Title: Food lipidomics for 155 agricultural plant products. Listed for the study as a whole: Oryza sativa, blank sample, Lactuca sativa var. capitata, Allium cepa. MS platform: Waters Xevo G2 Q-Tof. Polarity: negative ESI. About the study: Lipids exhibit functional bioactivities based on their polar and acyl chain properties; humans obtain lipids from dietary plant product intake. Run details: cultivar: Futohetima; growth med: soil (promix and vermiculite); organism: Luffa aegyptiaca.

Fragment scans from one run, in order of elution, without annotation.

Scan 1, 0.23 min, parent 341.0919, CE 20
{161.0249 <999> | 135.0417 <268> | 161.0893 <215> | 177.0484 <140> | 132.9576 <137> | 179.0314 <128> | 281.0836 <128> | 221.0441 <84> | 135.0546 <67> | 136.0482 <67>}

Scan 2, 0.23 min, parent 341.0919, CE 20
{135.0469 <999> | 161.0236 <725> | 179.0327 <676> | 133.0230 <558> | 234.0486 <289> | 227.7867 <260> | 203.0327 <230> | 163.0303 <225> | 180.0432 <225> | 111.0278 <211>}

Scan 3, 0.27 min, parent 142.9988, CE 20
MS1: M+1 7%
{117.0358 <999>}

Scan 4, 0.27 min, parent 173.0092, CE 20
{132.0174 <999>}

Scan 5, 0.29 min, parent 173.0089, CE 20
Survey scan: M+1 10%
{124.9905 <999> | 107.0519 <756>}

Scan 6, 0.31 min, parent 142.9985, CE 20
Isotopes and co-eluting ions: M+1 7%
{117.0373 <999>}

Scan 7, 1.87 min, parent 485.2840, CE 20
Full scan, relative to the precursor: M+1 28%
{485.2868 <999> | 469.2599 <156> | 470.2728 <35> | 421.3058 <34> | 470.2434 <21> | 415.1986 <17> | 413.2235 <12> | 349.2487 <10> | 252.2688 <10> | 456.2517 <10>}

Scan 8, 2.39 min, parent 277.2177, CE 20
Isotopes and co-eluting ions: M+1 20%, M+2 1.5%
{168.7796 <999> | 277.2153 <919> | 205.2000 <759> | 107.6074 <719>}

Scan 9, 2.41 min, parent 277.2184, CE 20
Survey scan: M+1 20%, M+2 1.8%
{277.2207 <999> | 141.1005 <459>}

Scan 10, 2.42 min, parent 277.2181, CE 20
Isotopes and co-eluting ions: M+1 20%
{277.2207 <999> | 178.8486 <626> | 140.0589 <358> | 147.8977 <328> | 221.8231 <313>}

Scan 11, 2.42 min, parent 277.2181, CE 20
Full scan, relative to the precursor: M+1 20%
{165.9547 <999> | 174.9102 <932> | 243.8304 <766>}

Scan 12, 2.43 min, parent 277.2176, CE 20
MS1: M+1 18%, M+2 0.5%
{179.9037 <999> | 243.8331 <749> | 275.2029 <749> | 201.8277 <568>}

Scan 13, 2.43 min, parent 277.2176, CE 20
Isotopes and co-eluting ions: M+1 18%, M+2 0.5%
{176.1442 <999>}

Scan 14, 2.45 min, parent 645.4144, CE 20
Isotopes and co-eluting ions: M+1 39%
{391.2281 <999> | 130.5707 <810> | 204.2084 <486> | 367.8464 <486>}

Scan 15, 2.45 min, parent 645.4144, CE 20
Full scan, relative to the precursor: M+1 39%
{383.7289 <999> | 176.8414 <749> | 542.3310 <593>}

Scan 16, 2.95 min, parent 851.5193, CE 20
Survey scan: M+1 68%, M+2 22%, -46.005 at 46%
{291.1958 <999> | 277.2200 <672> | 278.2222 <639> | 831.4885 <530> | 305.0891 <317> | 514.3121 <279> | 254.1181 <222> | 527.2686 <204> | 160.8915 <142> | 493.3891 <118>}

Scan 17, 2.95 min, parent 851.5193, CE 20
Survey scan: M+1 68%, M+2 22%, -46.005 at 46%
{253.0901 <999> | 362.4220 <899> | 199.7978 <533> | 223.9163 <416> | 278.2326 <333> | 291.1981 <333> | 452.7372 <333> | 824.5593 <300>}

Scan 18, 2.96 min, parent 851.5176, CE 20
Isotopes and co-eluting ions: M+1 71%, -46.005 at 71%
{277.2188 <999> | 787.5021 <685> | 291.1967 <579> | 292.1977 <364> | 253.0916 <359> | 291.1773 <351> | 789.5179 <142> | 241.0034 <132> | 292.2141 <120> | 278.2200 <113>}

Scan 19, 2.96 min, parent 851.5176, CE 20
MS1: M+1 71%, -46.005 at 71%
{291.1926 <999> | 590.3670 <360> | 277.2232 <226> | 817.6047 <222> | 189.9143 <206> | 292.2118 <170> | 365.2737 <133> | 772.5121 <121> | 273.1919 <97> | 348.2674 <97>}

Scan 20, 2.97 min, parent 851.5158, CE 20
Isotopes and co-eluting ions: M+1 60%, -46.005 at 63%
{291.1929 <999> | 277.2167 <629> | 253.0913 <251> | 292.2000 <89> | 789.5198 <82> | 275.2060 <67> | 510.2875 <56> | 817.5484 <56> | 788.4925 <47> | 529.3444 <46>}

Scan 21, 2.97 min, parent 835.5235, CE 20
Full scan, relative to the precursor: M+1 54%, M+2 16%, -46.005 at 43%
{293.2110 <999> | 277.2057 <496> | 277.2223 <390> | 235.0771 <257> | 529.3201 <220> | 332.8423 <174> | 789.4675 <158> | 278.2376 <145> | 774.5162 <137> | 788.5338 <112>}

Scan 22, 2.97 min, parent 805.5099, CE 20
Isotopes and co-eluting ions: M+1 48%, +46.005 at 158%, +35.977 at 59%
{277.2185 <999> | 291.2001 <348> | 278.2158 <179> | 275.1959 <107> | 292.1939 <99> | 513.3090 <66> | 145.0552 <44> | 152.1925 <44> | 569.4263 <44> | 249.1967 <42>}

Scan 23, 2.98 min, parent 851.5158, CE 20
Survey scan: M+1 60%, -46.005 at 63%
{291.2025 <999> | 402.9883 <544> | 294.2262 <461> | 277.2206 <321> | 291.1862 <321> | 279.2251 <313> | 235.0754 <272> | 145.0614 <247> | 337.2291 <247> | 293.2432 <239>}

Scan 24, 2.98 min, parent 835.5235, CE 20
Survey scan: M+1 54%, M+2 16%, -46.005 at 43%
{277.2234 <999> | 277.2049 <270> | 293.2130 <264> | 275.1949 <140> | 277.2523 <121> | 276.2162 <109> | 278.2199 <97> | 206.1312 <86> | 294.2267 <82> | 254.0968 <80>}

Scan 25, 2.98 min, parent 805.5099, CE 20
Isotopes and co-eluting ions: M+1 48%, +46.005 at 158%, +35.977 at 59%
{277.2132 <999> | 292.2010 <517> | 291.1949 <480> | 291.2120 <441> | 182.1297 <300> | 278.2259 <285> | 281.2504 <285> | 509.2880 <187> | 101.0245 <177> | 253.1024 <148>}

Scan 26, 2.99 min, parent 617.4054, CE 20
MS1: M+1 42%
{176.0879 <999> | 377.6118 <359> | 179.5462 <307>}

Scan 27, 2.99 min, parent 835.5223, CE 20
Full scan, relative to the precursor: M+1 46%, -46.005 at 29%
{277.2207 <999> | 293.2148 <161> | 235.0845 <150> | 152.9875 <148> | 235.0727 <117> | 278.2308 <109> | 833.5372 <87> | 341.2835 <80> | 790.5479 <80> | 515.3035 <72>}

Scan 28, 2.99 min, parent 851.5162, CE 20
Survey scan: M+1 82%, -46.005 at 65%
{277.2050 <999> | 253.1025 <846> | 293.2060 <638> | 255.2239 <375> | 849.5258 <375> | 253.7982 <347> | 249.1917 <333> | 291.1871 <319> | 295.2259 <278> | 452.2757 <278>}

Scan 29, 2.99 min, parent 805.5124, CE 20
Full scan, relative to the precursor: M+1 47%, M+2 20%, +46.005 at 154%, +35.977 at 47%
{277.2128 <999> | 291.1982 <999> | 278.2187 <563> | 805.5140 <314> | 292.1998 <250> | 242.7380 <186> | 737.4019 <160> | 551.4202 <128> | 565.6884 <115>}

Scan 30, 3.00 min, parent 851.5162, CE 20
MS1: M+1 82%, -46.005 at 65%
{277.2142 <999> | 292.1971 <471> | 527.3102 <359> | 291.1951 <348> | 365.2710 <303> | 789.5916 <303> | 818.2925 <281> | 281.2579 <270> | 292.2552 <270> | 501.1608 <236>}

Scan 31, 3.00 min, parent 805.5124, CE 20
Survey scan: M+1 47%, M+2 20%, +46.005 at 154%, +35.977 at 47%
{291.1954 <999> | 277.2245 <803> | 111.0063 <214> | 427.3535 <184> | 281.1771 <172> | 309.1985 <149> | 278.2119 <137> | 236.1737 <131> | 319.2316 <125> | 223.1650 <119>}

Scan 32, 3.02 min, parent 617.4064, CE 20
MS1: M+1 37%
{137.5571 <999> | 247.4106 <759>}

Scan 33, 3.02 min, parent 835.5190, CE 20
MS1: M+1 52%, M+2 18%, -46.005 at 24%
{277.2210 <999> | 293.2038 <734> | 778.4455 <518> | 458.1957 <432> | 293.2201 <395> | 529.3000 <321> | 501.2630 <296> | 235.0810 <284> | 140.0144 <271> | 123.0553 <247>}

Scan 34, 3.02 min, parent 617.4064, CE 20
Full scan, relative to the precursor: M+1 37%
{271.0134 <999>}

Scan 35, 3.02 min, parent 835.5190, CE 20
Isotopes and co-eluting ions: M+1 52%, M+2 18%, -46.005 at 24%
{255.2143 <999> | 277.2180 <499> | 293.2220 <343> | 140.0129 <336> | 788.4725 <320> | 833.5378 <276> | 278.2204 <209> | 816.4716 <209> | 291.1989 <171> | 411.1345 <157>}

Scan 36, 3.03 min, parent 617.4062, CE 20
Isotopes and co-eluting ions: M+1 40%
{476.2502 <999> | 190.4764 <705> | 197.3603 <147> | 544.1857 <132>}

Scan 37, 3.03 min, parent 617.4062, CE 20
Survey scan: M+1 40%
{318.7083 <999>}

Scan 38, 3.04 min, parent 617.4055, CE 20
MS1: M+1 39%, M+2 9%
{122.9968 <999> | 289.1758 <999> | 571.4167 <771> | 114.1259 <571>}

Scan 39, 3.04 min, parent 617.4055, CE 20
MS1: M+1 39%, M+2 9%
{280.7942 <999>}

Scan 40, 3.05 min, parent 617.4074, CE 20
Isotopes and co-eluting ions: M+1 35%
{448.3857 <999>}

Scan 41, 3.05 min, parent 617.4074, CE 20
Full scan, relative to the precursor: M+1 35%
{201.9073 <999>}

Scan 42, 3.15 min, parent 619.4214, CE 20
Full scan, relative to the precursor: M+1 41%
{101.1721 <999>}

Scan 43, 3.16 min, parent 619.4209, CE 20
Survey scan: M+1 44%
{120.0806 <999>}

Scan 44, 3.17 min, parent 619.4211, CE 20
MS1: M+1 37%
{163.6344 <999>}

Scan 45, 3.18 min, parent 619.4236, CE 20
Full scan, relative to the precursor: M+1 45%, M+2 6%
{161.0445 <999>}

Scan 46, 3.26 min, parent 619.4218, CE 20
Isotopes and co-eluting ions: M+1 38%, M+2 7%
{158.1844 <999>}

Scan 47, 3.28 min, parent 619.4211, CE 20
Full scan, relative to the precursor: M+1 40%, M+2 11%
{221.0480 <999>}

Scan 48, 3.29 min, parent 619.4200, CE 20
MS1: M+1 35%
{255.2428 <999>}

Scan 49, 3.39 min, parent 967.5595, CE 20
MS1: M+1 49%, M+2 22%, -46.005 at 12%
{277.2179 <999> | 397.1459 <874> | 263.2037 <852> | 415.1460 <653> | 379.1382 <450> | 278.2260 <404> | 179.0568 <393> | 921.5704 <336> | 263.2153 <319> | 306.2085 <286>}

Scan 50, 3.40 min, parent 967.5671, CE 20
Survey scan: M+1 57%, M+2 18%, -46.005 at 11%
{397.1336 <999> | 415.1494 <524> | 921.5247 <506> | 675.3751 <489> | 657.3547 <444> | 379.1326 <405> | 397.1606 <348> | 233.2223 <260> | 263.2092 <255> | 277.2064 <255>}

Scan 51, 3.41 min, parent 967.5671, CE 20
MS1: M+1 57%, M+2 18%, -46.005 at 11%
{397.1175 <999> | 263.2060 <870> | 277.2149 <498> | 922.5348 <284> | 203.0614 <183> | 398.1239 <180> | 397.1544 <165> | 259.0869 <146> | 643.3250 <142> | 643.3566 <123>}

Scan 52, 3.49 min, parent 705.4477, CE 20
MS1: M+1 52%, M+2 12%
{277.2188 <999> | 278.2191 <157> | 167.0027 <41> | 444.8065 <25>}

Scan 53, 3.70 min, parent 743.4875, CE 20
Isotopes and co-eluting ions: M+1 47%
{743.4812 <999> | 255.2346 <894> | 277.2163 <748> | 279.2369 <476> | 507.2731 <325> | 152.9934 <239> | 278.2203 <156> | 256.2401 <119> | 508.2771 <95> | 253.2155 <75>}

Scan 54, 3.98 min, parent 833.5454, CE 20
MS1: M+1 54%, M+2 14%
{291.2278 <999> | 277.2186 <370> | 833.5462 <179> | 293.2445 <142> | 223.0042 <86> | 513.2817 <59> | 787.4902 <50> | 347.2464 <47> | 292.2219 <41>}

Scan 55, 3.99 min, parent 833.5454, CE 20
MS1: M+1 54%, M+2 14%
{277.2263 <999> | 291.2358 <723> | 292.2345 <271> | 289.2153 <246> | 291.2599 <166> | 293.2508 <115> | 278.2191 <95>}

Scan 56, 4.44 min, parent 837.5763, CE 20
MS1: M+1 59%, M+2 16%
{277.2191 <999> | 295.2592 <935> | 279.2339 <907> | 293.2435 <657> | 278.2235 <616> | 297.2707 <384> | 780.5711 <313> | 791.7437 <215> | 280.2370 <199> | 235.0869 <169>}

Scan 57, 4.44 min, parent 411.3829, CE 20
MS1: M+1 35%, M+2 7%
{365.3731 <999> | 366.3912 <194> | 363.3502 <46> | 394.3941 <45> | 367.3997 <36>}

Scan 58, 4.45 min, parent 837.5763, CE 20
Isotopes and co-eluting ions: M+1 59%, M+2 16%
{295.2615 <999> | 279.2357 <820> | 791.5564 <674> | 293.2540 <429> | 277.2195 <395> | 294.2577 <387> | 780.5688 <191> | 277.2345 <186> | 278.2123 <171> | 179.0543 <142>}

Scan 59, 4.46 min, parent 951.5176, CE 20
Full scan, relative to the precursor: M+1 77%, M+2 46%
{951.5156 <999> | 555.1895 <410> | 540.1671 <191> | 556.1915 <176> | 554.1804 <141> | 905.5075 <101> | 627.2082 <98> | 626.2031 <93> | 541.1686 <85> | 906.5139 <77>}

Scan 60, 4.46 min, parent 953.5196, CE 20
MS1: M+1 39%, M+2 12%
{953.5178 <999> | 951.5153 <501> | 555.1877 <442> | 556.1916 <405> | 557.1910 <201> | 540.1669 <183> | 541.1684 <178> | 554.1830 <155> | 627.2096 <134> | 628.2110 <125>}
